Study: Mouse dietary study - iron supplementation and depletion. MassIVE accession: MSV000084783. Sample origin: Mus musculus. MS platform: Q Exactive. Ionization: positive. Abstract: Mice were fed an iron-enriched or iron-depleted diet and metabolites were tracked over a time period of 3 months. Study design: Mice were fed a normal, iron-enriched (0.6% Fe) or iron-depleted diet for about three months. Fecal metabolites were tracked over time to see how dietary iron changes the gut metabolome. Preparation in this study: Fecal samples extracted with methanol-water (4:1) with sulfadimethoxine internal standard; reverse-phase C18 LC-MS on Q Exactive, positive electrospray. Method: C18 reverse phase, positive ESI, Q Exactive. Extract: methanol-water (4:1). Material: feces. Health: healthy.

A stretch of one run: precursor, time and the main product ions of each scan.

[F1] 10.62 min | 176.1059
176.106[48]
153.090[5]
136.074[3]
135.079[100]
134.072[37]
108.069[4]
95.061[3]
94.053[11]
93.045[4]
82.053[6]

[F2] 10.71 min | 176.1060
176.106[44]
153.090[5]
136.074[2]
135.079[100]
134.072[43]
109.040[2]
108.069[4]
95.061[3]
94.053[13]
93.045[4]
82.053[6]

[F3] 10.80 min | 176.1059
176.106[45]
153.090[4]
136.074[2]
135.079[100]
134.071[44]
109.040[2]
108.069[4]
95.061[4]
94.053[14]
93.045[4]
82.053[7]

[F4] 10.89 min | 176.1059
176.106[44]
153.090[4]
135.079[100]
134.071[43]
109.040[2]
108.069[5]
95.061[4]
94.053[14]
93.045[4]
82.053[8]

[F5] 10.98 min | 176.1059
176.106[45]
153.090[5]
135.079[100]
134.071[44]
109.040[2]
108.069[4]
95.061[4]
94.053[14]
93.045[4]
82.053[7]

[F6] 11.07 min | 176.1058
176.106[44]
153.090[4]
136.074[2]
135.079[100]
134.071[43]
109.040[2]
108.069[4]
95.061[3]
94.053[15]
93.045[4]
82.053[6]

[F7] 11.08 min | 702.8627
430.915[4]
362.927[16]
294.940[5]
226.952[100]
158.964[57]
90.977[43]

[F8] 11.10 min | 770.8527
430.913[9]
362.926[19]
294.940[7]
226.952[100]
158.964[55]
90.977[36]

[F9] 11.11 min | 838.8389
430.913[18]
362.926[25]
294.940[7]
226.952[100]
158.964[49]
90.977[32]

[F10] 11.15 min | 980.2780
429.089[22]
415.037[11]
359.029[51]
355.070[37]
344.977[13]
299.062[100]
285.010[20]
281.050[10]
239.095[49]
225.043[34]
221.085[15]
167.056[42]
149.045[16]
91.058[39]

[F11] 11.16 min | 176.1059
176.106[43]
153.090[4]
135.079[100]
134.071[43]
109.040[2]
108.069[4]
95.061[3]
94.053[13]
93.045[4]
82.053[5]

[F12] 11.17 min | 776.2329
429.089[31]
373.082[10]
371.101[29]
359.029[61]
355.071[100]
299.062[85]
285.010[60]
281.051[13]
268.978[16]
225.043[22]
223.064[23]
167.056[21]
149.045[12]
91.058[51]

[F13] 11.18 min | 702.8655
430.913[5]
362.926[17]
294.939[6]
226.952[100]
158.964[49]
90.977[38]

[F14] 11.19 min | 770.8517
430.915[9]
362.926[23]
294.940[6]
226.952[100]
158.964[50]
90.977[35]

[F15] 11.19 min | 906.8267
498.899[3]
430.914[18]
362.926[26]
313.323[2]
294.938[9]
226.952[100]
158.964[47]
90.977[31]

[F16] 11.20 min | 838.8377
498.902[2]
430.914[19]
362.927[25]
294.939[7]
226.952[100]
158.964[50]
90.977[27]

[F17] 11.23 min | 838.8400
430.914[16]
362.927[24]
294.939[7]
226.952[100]
158.964[47]
90.977[32]

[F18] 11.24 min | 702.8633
430.914[4]
362.926[18]
294.939[7]
226.952[100]
158.964[57]
90.977[41]

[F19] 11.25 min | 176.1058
176.106[43]
153.090[5]
135.079[100]
134.071[42]
109.040[2]
108.069[4]
95.061[3]
94.053[13]
93.045[4]
82.053[5]

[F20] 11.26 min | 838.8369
498.901[2]
430.914[17]
362.926[25]
294.939[7]
226.952[100]
158.964[49]
90.977[29]

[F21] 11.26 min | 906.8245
498.901[3]
430.914[16]
362.927[21]
294.940[5]
226.951[100]
158.964[47]
90.977[22]

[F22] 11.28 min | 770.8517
430.914[10]
362.927[21]
294.939[6]
226.952[100]
158.964[53]
90.977[36]

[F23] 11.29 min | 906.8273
498.899[4]
430.914[18]
362.927[25]
294.939[6]
226.952[100]
158.964[44]
90.977[27]

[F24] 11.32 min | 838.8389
498.902[3]
430.914[17]
362.926[23]
294.939[6]
226.952[100]
158.964[47]
90.977[28]

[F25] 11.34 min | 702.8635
430.914[5]
362.927[20]
294.939[7]
226.952[100]
158.964[52]
90.977[38]

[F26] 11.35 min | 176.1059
176.106[41]
153.090[4]
135.079[100]
134.071[45]
109.040[3]
108.069[5]
95.061[3]
94.053[16]
93.045[4]
82.053[5]

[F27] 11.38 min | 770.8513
430.913[11]
362.927[23]
294.939[5]
226.952[100]
158.964[50]
90.977[35]

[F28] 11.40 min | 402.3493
402.350[100]
192.114[2]
191.107[3]
177.091[50]
163.075[5]
150.068[10]
149.097[2]
149.060[2]
138.068[23]
137.060[31]
136.052[13]
121.065[2]
97.102[2]
83.086[2]

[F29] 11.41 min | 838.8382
498.903[3]
430.914[20]
362.926[25]
294.940[6]
226.952[100]
158.964[50]
90.977[30]

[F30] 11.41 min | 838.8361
498.900[2]
430.914[18]
362.926[22]
294.938[5]
226.952[100]
158.964[43]
90.977[30]

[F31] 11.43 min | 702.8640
430.914[6]
362.926[20]
294.939[7]
226.952[100]
158.964[54]
90.977[41]

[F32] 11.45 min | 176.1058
176.106[45]
153.090[5]
136.075[2]
135.079[100]
134.071[44]
130.087[5]
109.040[2]
108.069[4]
95.061[3]
94.053[14]
93.045[4]
82.053[5]

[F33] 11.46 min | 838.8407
498.901[3]
430.914[18]
362.927[24]
294.939[5]
226.952[100]
158.964[48]
90.977[30]

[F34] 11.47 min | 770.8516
430.914[9]
362.927[22]
294.940[5]
226.952[100]
158.964[49]
90.977[33]

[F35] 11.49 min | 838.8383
498.901[2]
430.914[16]
362.927[25]
294.939[5]
226.952[100]
158.964[45]
90.977[29]

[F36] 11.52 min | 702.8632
430.915[5]
362.926[17]
294.939[6]
226.952[100]
158.964[54]
90.977[41]

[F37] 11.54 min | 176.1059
176.106[43]
153.090[4]
136.074[3]
135.079[100]
134.071[42]
130.086[3]
109.040[2]
108.069[4]
95.061[3]
94.053[13]
93.045[4]
82.053[6]

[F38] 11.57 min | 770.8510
430.915[11]
362.926[23]
294.939[6]
226.952[100]
158.964[50]
90.977[37]

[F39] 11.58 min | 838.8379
498.900[2]
430.914[17]
362.926[25]
294.939[7]
226.952[100]
158.964[47]
90.977[27]

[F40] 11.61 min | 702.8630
430.914[5]
362.926[18]
294.939[6]
226.952[100]
158.964[50]
90.977[38]

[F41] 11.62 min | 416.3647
416.365[100]
205.122[2]
191.107[29]
177.091[4]
164.083[4]
163.075[2]
152.083[9]
151.075[91]
150.068[26]
123.081[3]
122.073[3]

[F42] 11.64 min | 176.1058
176.106[43]
153.090[5]
135.079[100]
134.071[46]
130.086[2]
109.040[3]
108.069[4]
95.061[3]
94.053[15]
93.045[5]
82.053[5]

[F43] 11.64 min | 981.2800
429.089[19]
360.029[28]
359.028[55]
356.071[16]
355.070[34]
300.062[38]
299.062[100]
285.010[26]
240.096[20]
239.095[52]
225.043[35]
167.056[48]
149.045[20]
91.058[61]

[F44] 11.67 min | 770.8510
430.914[11]
362.927[22]
294.939[5]
226.952[100]
158.964[53]
90.977[38]

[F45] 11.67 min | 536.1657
503.107[4]
415.037[12]
359.029[9]
344.976[15]
299.062[100]
283.030[6]
281.051[10]
239.095[8]
225.043[5]
223.064[4]
221.084[3]
167.055[27]
149.045[14]
91.058[9]

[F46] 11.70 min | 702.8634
430.914[5]
362.927[18]
294.939[6]
226.952[100]
158.964[54]
90.977[40]

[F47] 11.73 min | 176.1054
176.106[40]
153.090[4]
136.074[3]
135.079[100]
134.072[49]
130.087[4]
109.040[2]
108.069[4]
95.061[3]
94.053[16]
93.045[5]
82.053[6]

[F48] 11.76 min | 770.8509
430.913[9]
362.926[22]
294.938[5]
226.952[100]
158.964[52]
90.977[38]

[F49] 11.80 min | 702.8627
430.914[6]
362.926[20]
294.939[6]
226.952[100]
158.964[51]
90.977[38]

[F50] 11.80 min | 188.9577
188.958[4]
172.087[4]
165.942[14]
148.087[15]
147.931[64]
107.061[8]
106.905[100]

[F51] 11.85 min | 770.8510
430.913[11]
362.927[23]
294.939[5]
226.952[100]
158.964[50]
90.977[32]

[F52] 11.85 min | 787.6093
787.606[100]
657.510[10]
489.356[22]
430.913[3]
384.924[3]
379.919[5]
362.926[7]
321.241[8]
243.942[12]
226.952[39]
158.964[23]
107.967[7]
90.977[13]
81.070[6]

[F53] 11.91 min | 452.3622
452.363[100]
216.923[8]
209.755[5]
158.965[5]
137.125[4]
90.977[17]
80.995[4]
80.949[21]

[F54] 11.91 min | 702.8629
430.914[5]
362.926[19]
294.939[6]
226.952[100]
158.964[55]
90.977[41]

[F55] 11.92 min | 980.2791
429.089[23]
415.037[11]
359.029[59]
355.070[40]
344.976[16]
299.062[100]
285.010[21]
281.050[10]
239.095[56]
225.043[33]
221.085[14]
167.056[39]
149.045[16]
91.058[48]

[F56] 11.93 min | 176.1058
176.106[42]
153.090[4]
136.074[2]
135.079[100]
134.071[44]
130.086[4]
109.040[3]
108.069[4]
95.061[3]
94.053[14]
93.045[4]
82.053[6]

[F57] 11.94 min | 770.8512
430.914[10]
362.927[24]
294.939[6]
226.952[100]
158.964[51]
90.977[33]

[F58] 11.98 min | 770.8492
430.914[11]
362.926[21]
294.939[5]
226.952[100]
158.964[52]
90.977[36]

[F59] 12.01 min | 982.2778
429.089[18]
361.026[22]
360.030[20]
359.029[47]
355.070[30]
301.059[31]
300.062[32]
299.062[100]
285.009[19]
239.095[58]
225.043[38]
167.055[54]
149.045[18]
91.058[55]

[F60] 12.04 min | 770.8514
430.914[9]
362.927[24]
294.939[5]
226.952[100]
158.964[51]
90.977[36]

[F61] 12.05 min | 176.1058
176.106[45]
153.090[5]
136.074[2]
135.079[100]
134.071[40]
130.086[4]
109.040[2]
108.069[3]
95.061[3]
94.053[12]
93.045[4]
82.053[5]

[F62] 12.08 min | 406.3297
406.329[100]
360.324[73]
329.017[16]
328.014[5]
297.045[2]
220.006[2]
219.003[2]
186.045[3]
185.041[2]
135.003[8]
90.977[2]

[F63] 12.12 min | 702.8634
430.913[5]
362.927[18]
294.939[6]
226.952[100]
158.964[52]
90.977[37]

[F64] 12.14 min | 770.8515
430.915[9]
362.926[19]
294.939[6]
226.952[100]
158.964[53]
90.977[36]

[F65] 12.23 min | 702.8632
430.914[6]
362.927[21]
294.939[6]
226.952[100]
158.964[55]
90.977[41]

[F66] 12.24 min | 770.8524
430.914[10]
362.927[22]
294.939[5]
226.952[100]
158.964[51]
90.977[37]

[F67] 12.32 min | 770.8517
430.914[10]
362.926[22]
294.939[6]
226.952[100]
158.964[52]
90.977[38]

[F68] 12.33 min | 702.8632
430.914[5]
362.926[19]
294.939[6]
226.952[100]
158.964[53]
90.977[40]

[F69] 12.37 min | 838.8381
498.902[2]
430.914[18]
362.927[24]
294.939[7]
226.952[100]
158.964[47]
90.977[30]

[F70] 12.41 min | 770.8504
430.914[11]
362.926[22]
294.939[5]
226.952[100]
158.964[51]
90.977[35]

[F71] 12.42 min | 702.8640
430.914[5]
362.927[20]
294.939[6]
226.952[100]
158.964[50]
90.977[37]

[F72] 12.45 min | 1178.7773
952.475[3]
566.885[6]
514.050[2]
498.901[7]
470.854[2]
430.914[22]
362.926[20]
306.683[2]
294.940[4]
281.916[2]
226.952[100]
158.964[39]
90.977[24]

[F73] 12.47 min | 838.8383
430.914[17]
362.927[26]
294.939[5]
226.952[100]
158.964[46]
90.977[28]

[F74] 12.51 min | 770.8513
430.914[10]
362.927[22]
294.939[5]
226.952[100]
158.964[51]
90.977[34]

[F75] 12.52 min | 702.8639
430.914[5]
362.926[19]
294.939[6]
226.952[100]
158.964[56]
90.977[40]

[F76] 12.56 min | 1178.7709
953.213[3]
566.888[5]
535.360[2]
498.902[7]
430.914[19]
362.926[23]
294.940[7]
226.952[100]
158.964[36]
90.977[23]

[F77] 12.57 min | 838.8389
430.914[19]
362.927[23]
294.939[5]
226.952[100]
158.964[43]
90.977[29]

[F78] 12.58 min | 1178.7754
1035.939[2]
922.970[2]
634.872[2]
566.889[5]
498.900[6]
430.913[18]
362.926[19]
294.938[5]
226.952[100]
203.795[2]
158.964[32]
90.977[20]

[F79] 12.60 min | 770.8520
430.914[10]
362.927[23]
294.939[6]
226.952[100]
158.964[53]
90.977[38]

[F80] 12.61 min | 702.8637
430.914[5]
362.927[20]
294.939[6]
226.952[100]
158.964[54]
90.977[37]

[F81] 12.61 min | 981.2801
429.090[19]
360.030[25]
359.029[56]
356.070[19]
355.070[39]
300.063[49]
299.062[100]
285.010[21]
240.095[17]
239.095[59]
225.043[40]
167.056[54]
149.045[18]
91.058[55]

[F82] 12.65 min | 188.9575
188.958[4]
172.087[3]
165.942[13]
148.087[7]
147.931[63]
107.061[4]
106.905[100]

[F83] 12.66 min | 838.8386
498.901[2]
430.914[20]
362.926[23]
294.939[5]
226.952[100]
158.964[47]
90.977[28]

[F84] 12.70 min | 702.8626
430.914[5]
362.926[19]
294.939[5]
226.952[100]
158.964[51]
90.977[39]

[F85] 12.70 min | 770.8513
430.914[11]
362.927[22]
294.939[5]
226.952[100]
158.964[50]
90.977[31]

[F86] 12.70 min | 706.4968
663.455[42]
663.352[3]
629.777[2]
607.392[61]
551.329[50]
495.266[100]
439.203[57]
383.141[30]
327.079[11]

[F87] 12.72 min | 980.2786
429.089[18]
415.037[10]
359.029[57]
355.070[36]
344.977[14]
299.062[100]
285.010[23]
281.051[11]
239.095[57]
225.043[37]
221.084[17]
167.056[39]
149.045[15]
91.058[46]

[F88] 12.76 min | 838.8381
430.914[18]
362.926[25]
294.939[5]
226.952[100]
158.964[44]
90.977[28]

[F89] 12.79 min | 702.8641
430.914[4]
362.927[20]
294.939[6]
226.952[100]
158.964[53]
90.977[37]

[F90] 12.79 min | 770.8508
430.914[10]
362.927[22]
294.939[4]
226.952[100]
158.964[49]
90.977[34]

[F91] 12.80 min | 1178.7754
586.161[2]
566.888[6]
498.901[7]
430.915[20]
362.926[20]
294.939[3]
226.952[100]
158.964[41]
90.977[23]
